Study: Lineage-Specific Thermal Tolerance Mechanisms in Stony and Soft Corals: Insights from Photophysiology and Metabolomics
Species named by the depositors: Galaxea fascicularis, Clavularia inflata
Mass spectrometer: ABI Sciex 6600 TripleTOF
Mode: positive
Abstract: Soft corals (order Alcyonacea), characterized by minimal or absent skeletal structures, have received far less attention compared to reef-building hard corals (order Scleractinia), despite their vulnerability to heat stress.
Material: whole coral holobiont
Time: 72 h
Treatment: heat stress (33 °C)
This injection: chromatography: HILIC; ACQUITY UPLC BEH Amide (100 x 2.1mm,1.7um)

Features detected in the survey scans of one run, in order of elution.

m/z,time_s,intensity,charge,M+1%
420.867,369,1.5e6,-,-
381.878,369,1.5e6,-,-
276.914,369,1.4e6,-,-
354.895,369,1.3e6,-,-
1038.666,369,1.3e6,-,-
398.887,369,1.2e6,-,-
822.741,369,6.7e6,-,-
1016.659,369,5.0e6,1,41
742.756,369,4.1e6,-,-
275.914,369,2.7e6,-,-
1122.626,369,2.3e6,-,-
358.893,369,2.1e6,-,-
921.712,369,1.7e6,-,-
73.197,369,1.4e6,-,-
516.975,369,1.3e6,-,-
877.746,369,1.1e6,-,-
318.900,369,1.0e6,-,-
889.746,369,9.4e5,-,-
674.806,370,1.0e7,1,48
901.703,370,3.7e6,-,-
866.730,370,3.3e6,-,-
996.668,370,3.0e6,-,-
815.748,370,2.8e6,-,-
965.676,370,2.6e6,-,-
447.850,370,2.3e6,-,-
930.726,370,2.2e6,-,-
1135.614,370,2.2e6,-,-
626.291,370,2.0e6,2,68
1164.636,370,1.9e6,-,-
210.957,370,1.6e6,-,-
1007.668,370,1.6e6,-,-
844.724,370,1.5e6,-,-
804.730,370,1.5e6,-,-
860.213,370,1.4e6,2,76
1070.653,370,1.4e6,-,-
924.186,370,1.2e6,-,-
751.775,370,1.2e6,-,-
252.928,370,1.2e6,-,-
396.906,370,1.1e6,-,-
1083.637,370,1.1e6,-,-
598.978,370,1.0e6,-,-
148.993,370,9.7e5,-,-
913.696,370,9.0e5,-,-
434.971,370,8.9e5,-,-
1144.631,370,8.0e5,-,-
650.845,371,1.2e7,1,28
572.807,371,1.1e7,-,-
684.926,371,9.4e6,1,18
731.753,371,8.1e6,-,-
822.782,371,7.8e6,1,14
784.737,371,7.7e6,1,13
832.901,371,7.6e6,1,19
780.770,371,6.8e6,1,53
756.809,371,6.7e6,1,51
795.739,371,6.3e6,1,14
753.748,371,5.2e6,-,-
806.729,371,5.0e6,-,-
890.703,371,4.7e6,1,20
943.689,371,4.5e6,1,24
77.969,371,4.5e6,-,-
719.772,371,4.1e6,-,-
752.758,371,3.7e6,-,-
846.743,371,3.5e6,-,-
862.773,371,3.3e6,1,68
390.994,371,3.1e6,-,-
805.740,371,3.0e6,-,-
845.758,371,2.8e6,-,-
872.892,371,2.7e6,-,-
911.704,371,2.6e6,-,-
793.763,371,2.5e6,-,-
423.889,371,2.5e6,1,33
765.241,371,2.4e6,2,102
858.722,371,2.4e6,-,-
553.814,371,2.3e6,-,-
663.835,371,2.2e6,-,-
838.224,371,2.0e6,2,62
994.704,371,1.8e6,-,-
818.223,371,1.8e6,2,78
871.205,371,1.8e6,2,131
984.686,371,1.8e6,-,-
940.725,371,1.7e6,1,92
847.733,371,1.7e6,-,-
785.239,371,1.7e6,2,59
801.775,371,1.6e6,1,54
944.190,371,1.4e6,2,76
972.712,371,1.3e6,-,-
241.975,371,1.2e6,-,-
228.022,371,1.1e6,-,-
966.176,371,1.1e6,-,-
400.903,371,9.8e5,-,-
384.908,371,9.6e5,-,-
434.866,371,9.4e5,-,-
1100.669,371,9.2e5,-,-
74.322,371,8.8e5,-,-
426.988,371,8.0e5,-,-
87.977,371,8.0e5,-,-
1050.148,371,7.9e5,-,-
578.962,371,1.2e7,1,13
726.937,371,1.2e7,1,21
774.858,371,1.0e7,1,18
817.721,371,9.9e6,1,14
699.775,371,8.7e6,-,-
732.848,371,8.1e6,1,27
702.975,371,8.0e6,1,21
646.794,371,7.7e6,-,-
798.820,371,7.5e6,-,-
666.791,371,6.1e6,1,29
790.889,371,6.0e6,1,21
597.011,371,6.0e6,-,-
808.939,371,5.8e6,-,-
856.861,371,5.7e6,1,18
499.829,371,5.6e6,-,-
147.115,371,5.4e6,-,-
707.792,371,5.3e6,-,-
814.851,371,4.9e6,-,-
660.965,371,4.8e6,-,-
728.797,371,4.6e6,-,-
254.983,371,4.3e6,-,-
687.795,371,4.3e6,-,-
593.810,371,4.0e6,-,-
886.732,371,3.9e6,-,-
766.928,371,3.8e6,-,-
760.774,371,3.7e6,-,-
904.783,371,3.6e6,-,-
541.819,371,3.5e6,-,-
784.978,371,3.4e6,-,-
466.842,371,3.3e6,-,-
606.294,371,3.3e6,2,50
880.823,371,3.0e6,-,-
472.997,371,3.0e6,-,-
838.812,371,3.0e6,-,-
914.903,371,2.8e6,-,-
896.854,371,2.8e6,-,-
168.099,371,2.7e6,-,-
964.687,371,2.6e6,-,-
704.836,371,2.5e6,-,-
278.944,371,2.5e6,-,-
834.761,371,2.5e6,1,56
900.714,371,2.5e6,-,-
748.793,371,2.4e6,-,-
890.942,371,2.4e6,-,-
1034.711,371,2.3e6,-,-
769.799,371,2.3e6,-,-
109.026,371,2.3e6,-,-
581.832,371,2.3e6,-,-
938.863,371,2.2e6,-,-
899.728,371,2.1e6,-,-
487.844,371,2.1e6,-,-
824.759,371,2.0e6,-,-
810.800,371,1.9e6,-,-
553.312,371,1.9e6,-,-
540.830,371,1.9e6,-,-
931.705,371,1.9e6,-,-
1005.690,371,1.8e6,-,-
878.719,371,1.8e6,1,78
825.744,371,1.8e6,-,-
742.968,371,1.7e6,-,-
679.014,371,1.7e6,-,-
413.860,371,1.6e6,-,-
1036.692,371,1.5e6,-,-
992.700,371,1.5e6,1,84
741.281,371,1.4e6,2,117
475.867,371,1.4e6,-,-
875.763,371,1.4e6,-,-
573.308,371,1.3e6,-,-
90.977,371,1.2e6,-,-
1060.650,371,1.2e6,-,-
1113.633,371,1.1e6,-,-
642.830,371,1.1e6,-,-
212.972,371,1.0e6,-,-
882.800,371,1.0e6,-,-
236.922,371,9.2e5,-,-
827.241,371,9.1e5,2,108
639.874,371,8.9e5,-,-
754.248,371,8.9e5,-,-
507.844,371,8.8e5,-,-
71.659,371,8.6e5,-,-
667.293,371,8.3e5,-,-
977.170,371,8.1e5,-,-
711.757,372,1.3e7,1,10
678.771,372,1.2e7,1,12
976.667,372,1.1e7,1,12
837.724,372,8.4e6,-,-
928.745,372,4.6e6,-,-
519.825,372,4.0e6,-,-
952.708,372,3.2e6,-,-
864.750,372,2.6e6,-,-
583.811,372,2.3e6,-,-
1058.673,372,2.2e6,-,-
773.757,372,1.9e6,-,-
953.698,372,1.8e6,-,-
745.838,372,1.8e6,-,-
1010.748,372,1.7e6,-,-
906.763,372,1.7e6,-,-
689.775,372,1.5e6,-,-
796.241,372,1.5e6,2,57
1155.611,372,1.4e6,-,-
794.750,372,1.4e6,-,-
1037.668,372,1.3e6,-,-
530.829,372,1.3e6,-,-
